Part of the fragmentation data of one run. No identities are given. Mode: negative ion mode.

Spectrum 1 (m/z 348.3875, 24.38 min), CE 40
• (60.9165) 100
• (279.3454) 87
• (243.1609) 84
• (211.8361) 84
• (112.9592) 81
• (70.0169) 66

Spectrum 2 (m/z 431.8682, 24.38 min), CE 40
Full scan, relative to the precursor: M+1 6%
• (215.8066) 100
• (187.0039) 12
• (226.2697) 10
• (367.9156) 9
• (126.1476) 8

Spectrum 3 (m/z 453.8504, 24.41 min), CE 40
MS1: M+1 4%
• (453.8499) 100
• (133.8865) 48
• (230.7412) 45
• (158.1818) 40

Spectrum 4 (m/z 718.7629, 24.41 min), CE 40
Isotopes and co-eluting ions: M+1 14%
• (461.7651) 100
• (186.9946) 91
• (279.3393) 91
• (570.0389) 81
• (459.5437) 75
• (167.9552) 70

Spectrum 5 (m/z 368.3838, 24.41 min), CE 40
• (215.5077) 100
• (215.4808) 89
• (62.8340) 17
• (306.3633) 17
• (70.4078) 16
• (90.5533) 13

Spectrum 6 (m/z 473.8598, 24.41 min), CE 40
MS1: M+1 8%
• (216.1141) 100
• (216.0883) 29
• (226.2662) 13
• (130.9385) 11
• (76.0005) 10

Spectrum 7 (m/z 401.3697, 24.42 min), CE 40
• (216.1104) 100
• (216.0829) 92
• (73.0936) 23
• (78.2966) 23
• (51.7357) 22
• (316.4199) 21

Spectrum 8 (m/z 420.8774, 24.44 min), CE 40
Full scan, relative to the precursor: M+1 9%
• (267.1271) 100
• (186.9982) 85
• (59.9415) 83
• (374.3413) 82

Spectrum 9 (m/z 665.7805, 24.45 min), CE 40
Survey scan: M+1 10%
• (628.5354) 100
• (440.1445) 85
• (643.2962) 84
• (54.9209) 80
• (53.0832) 68

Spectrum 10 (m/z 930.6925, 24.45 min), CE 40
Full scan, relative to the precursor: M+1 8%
• (214.7613) 100
• (905.0771) 8
• (266.0881) 7
• (461.7529) 7
• (799.1840) 7
• (868.4973) 7
• (94.9975) 6
• (133.8835) 6
• (63.9423) 5

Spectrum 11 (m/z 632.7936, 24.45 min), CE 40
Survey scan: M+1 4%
• (215.1835) 100
• (215.1575) 50
• (461.7965) 13
• (129.8845) 12
• (157.1243) 11
• (122.9444) 11
• (193.1467) 11
• (54.9497) 10

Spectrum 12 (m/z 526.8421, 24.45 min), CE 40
• (215.1688) 100
• (469.0830) 8
• (114.0383) 8
• (427.3089) 7

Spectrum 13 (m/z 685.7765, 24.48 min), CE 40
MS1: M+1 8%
• (217.0346) 100
• (546.6794) 18
• (461.7675) 16
• (169.9527) 14
• (474.5123) 14
• (200.2053) 12
• (424.7792) 12

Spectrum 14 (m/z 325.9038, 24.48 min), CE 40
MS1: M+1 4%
• (216.8783) 100
• (216.9037) 37
• (279.3399) 25
• (56.5656) 21
• (69.8354) 19
• (94.7135) 19
• (88.3819) 18
• (115.4413) 17
• (190.3275) 17
• (52.1898) 16

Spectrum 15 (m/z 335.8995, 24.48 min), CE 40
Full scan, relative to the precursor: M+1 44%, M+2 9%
• (222.5975) 100
• (157.1257) 40
• (53.5843) 35
• (72.2971) 34
• (123.9063) 34
• (103.3442) 34
• (73.9150) 33
• (62.2780) 30

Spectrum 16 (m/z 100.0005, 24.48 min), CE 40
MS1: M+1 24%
• (60.0079) 100
• (98.4432) 28
• (91.8566) 24
• (93.7994) 20

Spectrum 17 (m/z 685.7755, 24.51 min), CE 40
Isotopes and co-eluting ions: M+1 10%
• (217.5219) 100
• (649.9550) 18
• (423.1320) 17
• (105.7129) 16
• (90.1994) 14
• (100.5677) 14

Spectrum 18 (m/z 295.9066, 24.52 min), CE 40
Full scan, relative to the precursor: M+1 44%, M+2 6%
• (68.9395) 100
• (279.3468) 89
• (106.8955) 88
• (153.1413) 86
• (113.1110) 85
• (85.9258) 81
• (227.2005) 80
• (195.8068) 78
• (56.0030) 75

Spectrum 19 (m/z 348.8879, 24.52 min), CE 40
• (157.1232) 100
• (82.8923) 85
• (87.0937) 85
• (246.7461) 83

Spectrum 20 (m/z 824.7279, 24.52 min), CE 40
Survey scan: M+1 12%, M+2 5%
• (219.8040) 100
• (628.5037) 32
• (677.2853) 27
• (296.3331) 27
• (622.3049) 26
• (436.8990) 26
• (536.0073) 24
• (514.7134) 22
• (144.8857) 22

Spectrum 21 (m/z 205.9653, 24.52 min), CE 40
• (205.9643) 100
• (87.5595) 33
• (100.5676) 31
• (53.3864) 30
• (60.0080) 30
• (91.1841) 30
• (58.2069) 29
• (77.8301) 27

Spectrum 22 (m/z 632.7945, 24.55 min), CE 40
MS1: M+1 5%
• (215.2321) 100
• (215.2583) 85
• (187.0084) 19
• (523.7042) 14
• (51.9187) 13
• (59.0098) 13

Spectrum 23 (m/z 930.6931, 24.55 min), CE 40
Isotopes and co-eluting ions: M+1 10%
• (461.7848) 100
• (533.7874) 90
• (616.6243) 87
• (119.9344) 81
• (205.0067) 75
• (122.0050) 69
• (141.8521) 69

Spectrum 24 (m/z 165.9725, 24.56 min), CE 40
• (60.0079) 100
• (119.2184) 20
• (114.3320) 19
• (114.3864) 19
• (155.5222) 18
• (78.2912) 17

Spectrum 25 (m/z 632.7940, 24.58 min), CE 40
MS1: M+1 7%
• (216.4888) 100
• (632.7881) 19
• (286.5485) 15
• (174.7383) 14
• (448.3971) 14
• (56.5649) 14
• (126.5060) 13
• (69.8400) 13
• (50.4579) 13
• (140.7051) 12
• (136.4559) 12
• (83.8156) 12
• (293.6718) 12
• (56.5796) 12

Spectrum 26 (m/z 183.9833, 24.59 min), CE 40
• (60.0081) 100
• (80.5625) 48
• (70.2274) 47
• (63.7549) 42
• (82.9889) 40
• (175.6218) 40
• (52.2126) 40
• (62.6777) 39

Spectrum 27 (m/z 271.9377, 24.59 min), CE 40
• (219.5136) 100
• (226.2654) 32
• (187.6142) 26
• (67.9877) 25
• (171.5291) 24
• (55.9313) 24
• (101.4325) 22

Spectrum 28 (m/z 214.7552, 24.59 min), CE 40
• (133.8829) 100
• (126.1381) 88
• (170.8451) 85
• (95.6651) 77
• (83.3074) 75
• (89.6609) 75
• (60.3383) 71
• (78.8682) 70
• (50.7404) 67

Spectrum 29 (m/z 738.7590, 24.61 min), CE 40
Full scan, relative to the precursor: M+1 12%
• (446.9943) 100
• (602.8757) 97
• (652.0497) 96
• (338.2228) 96
• (306.9812) 94
• (533.9779) 87
• (126.9778) 86
• (553.4642) 84
• (178.1828) 83
• (133.8903) 82
• (528.5088) 81
• (96.9569) 76

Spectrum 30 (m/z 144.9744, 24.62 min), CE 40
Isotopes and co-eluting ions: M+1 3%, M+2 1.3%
• (62.6781) 100
• (100.5631) 99
• (56.9949) 77
• (69.8344) 72
• (105.3812) 65

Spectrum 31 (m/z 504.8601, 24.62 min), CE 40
• (303.5979) 100
• (186.9966) 66
• (345.5011) 60
• (226.2664) 55
• (156.7831) 46
• (150.4017) 39
• (78.8188) 36

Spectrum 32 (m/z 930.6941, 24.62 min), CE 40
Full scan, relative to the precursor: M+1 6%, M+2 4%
• (461.7913) 100
• (226.2749) 94
• (203.7651) 86
• (231.2156) 79

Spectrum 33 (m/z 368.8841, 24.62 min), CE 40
• (216.4650) 100
• (85.9187) 11
• (353.5411) 11
• (93.4007) 10
• (335.7217) 10
• (189.7234) 10
• (267.6912) 10
• (55.4078) 10
• (148.8175) 9

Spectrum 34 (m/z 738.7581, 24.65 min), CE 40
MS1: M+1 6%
• (214.8935) 100
• (226.2700) 9
• (186.9973) 7
• (56.0739) 6
• (456.3443) 6
• (325.3962) 6

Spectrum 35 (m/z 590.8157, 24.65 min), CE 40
• (279.3439) 100
• (215.1915) 75
• (226.2767) 69
• (77.9853) 68

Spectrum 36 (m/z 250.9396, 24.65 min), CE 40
• (115.4427) 100
• (69.8369) 92
• (59.6600) 89
• (67.4486) 84
• (124.8049) 80
• (199.7654) 80
• (129.6754) 76
• (78.2940) 76

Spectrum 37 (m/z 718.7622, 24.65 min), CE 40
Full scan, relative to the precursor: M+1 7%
• (215.5063) 100
• (215.4812) 25
• (461.7511) 13
• (279.3568) 12
• (103.7917) 9
• (107.0562) 9
• (69.4308) 9
• (353.5200) 9
• (62.1472) 9
• (110.4418) 8
• (94.3154) 8
• (84.8469) 8
• (94.5158) 8

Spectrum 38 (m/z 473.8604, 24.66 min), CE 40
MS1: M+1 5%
• (279.3474) 100
• (157.1290) 76
• (201.8698) 64

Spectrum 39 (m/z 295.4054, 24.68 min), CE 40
• (216.0351) 100
• (226.2696) 11
• (264.1339) 10
• (275.2972) 9
• (157.1275) 9
• (147.9364) 8
• (159.8909) 8

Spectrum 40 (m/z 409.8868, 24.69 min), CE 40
• (215.1660) 100
• (215.1929) 78
• (279.3498) 14
• (181.0444) 14
• (55.0763) 13
• (84.9371) 12
• (50.0242) 12

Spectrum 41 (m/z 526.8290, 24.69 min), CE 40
• (215.5190) 100
• (215.4928) 37
• (477.0594) 13
• (79.7518) 13
• (165.4430) 13
• (84.2734) 11
• (108.3080) 11
• (235.8430) 10
• (341.0756) 10
• (110.2710) 10

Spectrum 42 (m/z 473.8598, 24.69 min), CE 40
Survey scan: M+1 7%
• (62.6773) 100
• (77.7539) 84
• (100.8967) 81
• (356.0949) 80
• (63.6815) 80
• (63.3406) 78
• (149.9042) 77
• (54.5642) 75
• (100.5622) 73
• (111.1803) 73

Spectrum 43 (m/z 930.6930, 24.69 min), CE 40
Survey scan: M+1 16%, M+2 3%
• (711.0580) 100
• (628.4983) 72
• (711.1843) 67
• (461.7765) 60
• (506.7205) 54
• (513.4476) 54
• (186.8642) 52
• (157.1260) 52
• (226.2702) 50
• (262.0552) 46

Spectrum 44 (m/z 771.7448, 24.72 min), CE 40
• (215.0757) 100
• (215.1008) 11
• (326.0381) 8
• (174.0461) 8
• (133.8868) 7

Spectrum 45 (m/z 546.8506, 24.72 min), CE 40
• (215.0431) 100
• (215.0164) 91
• (400.8666) 39
• (506.8315) 26
• (56.9946) 23
• (461.7516) 20
• (188.9383) 19
• (133.8851) 15
• (392.7686) 13
• (102.1106) 13
• (129.1474) 12
• (180.9724) 12

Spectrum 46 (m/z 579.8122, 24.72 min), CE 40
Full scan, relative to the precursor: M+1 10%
• (219.0470) 100
• (219.0210) 81
• (579.8116) 69
• (66.0972) 46
• (70.9470) 41
• (334.6684) 36
• (191.1394) 34
• (197.8103) 31
• (80.0074) 31

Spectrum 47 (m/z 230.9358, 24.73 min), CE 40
• (219.0269) 100
• (190.9420) 33
• (60.9925) 27
• (208.9529) 25
• (187.0007) 21
• (162.9413) 20
• (101.9234) 19
• (87.9347) 17

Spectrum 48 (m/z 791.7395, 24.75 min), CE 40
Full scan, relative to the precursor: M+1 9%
• (98.7372) 100
• (64.2648) 90
• (279.3526) 88
• (343.5086) 81
• (78.7121) 79
• (123.9430) 78

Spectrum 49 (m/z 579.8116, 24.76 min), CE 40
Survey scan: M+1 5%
• (579.8157) 100
• (186.9947) 33
• (314.0562) 31
• (402.1977) 30
• (192.7718) 30
• (122.1147) 28
• (82.9152) 27

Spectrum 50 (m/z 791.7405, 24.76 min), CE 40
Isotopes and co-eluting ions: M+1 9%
• (711.5115) 100
• (628.5312) 60
• (331.9145) 56
• (133.8855) 54

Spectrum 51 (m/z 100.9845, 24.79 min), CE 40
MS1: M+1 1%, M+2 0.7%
• (56.9946) 100
• (60.9920) 46
• (89.0309) 13
• (88.3861) 13
• (65.8146) 12
• (74.8111) 12

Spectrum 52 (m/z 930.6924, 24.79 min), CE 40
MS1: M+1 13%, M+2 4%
• (214.9813) 100
• (214.9601) 10
• (226.2697) 9
• (133.8909) 9
• (187.0011) 7
• (718.1707) 7
• (204.9153) 7
• (589.8848) 7

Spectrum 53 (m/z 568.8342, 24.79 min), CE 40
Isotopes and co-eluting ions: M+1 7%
• (202.8411) 100
• (187.0004) 97
• (173.9965) 88
• (65.0414) 84

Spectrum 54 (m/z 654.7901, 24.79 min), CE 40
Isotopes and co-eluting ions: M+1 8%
• (279.3339) 100
• (221.8744) 96
• (157.1360) 87
• (437.4704) 86
• (120.9315) 79

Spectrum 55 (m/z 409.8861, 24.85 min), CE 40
• (216.0175) 100
• (216.0440) 37
• (226.2757) 20
• (178.1337) 13
• (133.8942) 12
• (157.1361) 10

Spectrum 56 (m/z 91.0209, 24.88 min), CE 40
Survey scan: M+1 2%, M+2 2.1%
• (74.9897) 100
• (59.9661) 21
• (75.9612) 19
• (91.0210) 10
• (68.9746) 8

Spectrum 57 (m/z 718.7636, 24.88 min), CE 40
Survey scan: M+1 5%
• (709.9578) 100
• (157.1253) 65
• (133.8847) 63
• (279.3334) 56
• (305.2337) 47
• (51.0178) 42

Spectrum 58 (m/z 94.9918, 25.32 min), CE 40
• (76.9688) 100
• (94.9916) 27

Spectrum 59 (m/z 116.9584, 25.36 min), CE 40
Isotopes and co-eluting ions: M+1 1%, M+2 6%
• (60.9918) 100
• (78.2926) 20
• (65.5669) 18
• (72.1484) 17
• (97.6190) 17

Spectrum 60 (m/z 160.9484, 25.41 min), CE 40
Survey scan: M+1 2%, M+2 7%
• (60.9919) 100
• (72.9686) 31
• (56.5669) 19
• (78.2953) 18
• (157.1273) 17
• (94.7345) 16
• (82.2225) 15
• (52.6213) 13

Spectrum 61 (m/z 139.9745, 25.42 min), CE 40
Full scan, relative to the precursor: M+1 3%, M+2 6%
• (65.8318) 100
• (58.7166) 96
• (58.7924) 94
• (113.4004) 94
• (61.5386) 88
• (122.0076) 86
• (67.1777) 85
• (91.7321) 82

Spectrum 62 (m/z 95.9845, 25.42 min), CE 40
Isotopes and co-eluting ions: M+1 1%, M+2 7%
• (77.9686) 100
• (54.2577) 54
• (86.0688) 53
• (67.4317) 51
• (72.2756) 49

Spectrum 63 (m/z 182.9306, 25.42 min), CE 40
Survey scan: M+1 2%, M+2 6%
• (106.4626) 100
• (62.6793) 93
• (169.2379) 87
• (121.6959) 79

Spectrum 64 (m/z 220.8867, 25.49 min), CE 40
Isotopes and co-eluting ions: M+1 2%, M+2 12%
• (220.8866) 100
• (56.9946) 50
• (59.9840) 35
• (72.9685) 21
• (133.8886) 19
• (157.1320) 16

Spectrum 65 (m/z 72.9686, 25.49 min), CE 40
• (56.5684) 100
• (67.9993) 92
• (54.0362) 91
• (55.0097) 86
• (63.7616) 86
• (61.1836) 83
• (52.4725) 82

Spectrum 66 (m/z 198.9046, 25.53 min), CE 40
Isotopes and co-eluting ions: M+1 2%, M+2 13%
• (60.9919) 100
• (198.9045) 20
• (186.9912) 16
• (157.1294) 14
• (196.2226) 14
• (70.9063) 13

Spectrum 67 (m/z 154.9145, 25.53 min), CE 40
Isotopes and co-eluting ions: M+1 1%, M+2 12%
• (72.9684) 100
• (59.9841) 95
• (115.4451) 71
• (69.8078) 52
• (131.3719) 44

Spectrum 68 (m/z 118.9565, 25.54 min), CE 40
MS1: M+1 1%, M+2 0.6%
• (60.9919) 100
• (56.5672) 41
• (115.4429) 40
• (96.0876) 39
• (95.6289) 33

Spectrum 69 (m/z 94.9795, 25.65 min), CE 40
• (76.9689) 100
• (94.9795) 49

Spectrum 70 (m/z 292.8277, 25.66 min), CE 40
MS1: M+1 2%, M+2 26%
• (217.5206) 100
• (217.5460) 29
• (57.4875) 21
• (51.2420) 21
• (72.4168) 19
• (123.6633) 19

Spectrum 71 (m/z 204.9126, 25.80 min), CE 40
• (56.5698) 100

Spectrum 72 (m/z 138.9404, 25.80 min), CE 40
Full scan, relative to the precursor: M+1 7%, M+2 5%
• (59.9843) 100
• (78.2936) 99
• (69.8363) 93
• (62.6789) 87
• (94.6951) 85
• (99.7196) 84
• (53.8880) 84
• (55.5875) 80

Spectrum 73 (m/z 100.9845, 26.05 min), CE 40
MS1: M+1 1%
• (78.2937) 100
• (59.1843) 72
• (89.4518) 72

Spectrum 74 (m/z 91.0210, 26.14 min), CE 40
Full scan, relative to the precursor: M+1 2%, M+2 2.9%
• (74.9895) 100
• (59.9661) 21
• (75.9610) 19
• (91.0210) 14

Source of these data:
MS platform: Thermo Q Exactive Orbitrap
Study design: Cell culture medium (DMEM with 10% fetal bovine serum) was treated with or without hydrogen peroxide to find catabolic products of tryptophan. The metabolomes of treated and untreated medium were compared by untargeted LC-MS.
Treatment: untreated
Run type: medium control
Material: DMEM with 10% fetal bovine serum
Sample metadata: group: NT; chromatography: HILIC; SeQuant ZIC-pHILIC 5um polymer, 150x2.1mm
Dataset: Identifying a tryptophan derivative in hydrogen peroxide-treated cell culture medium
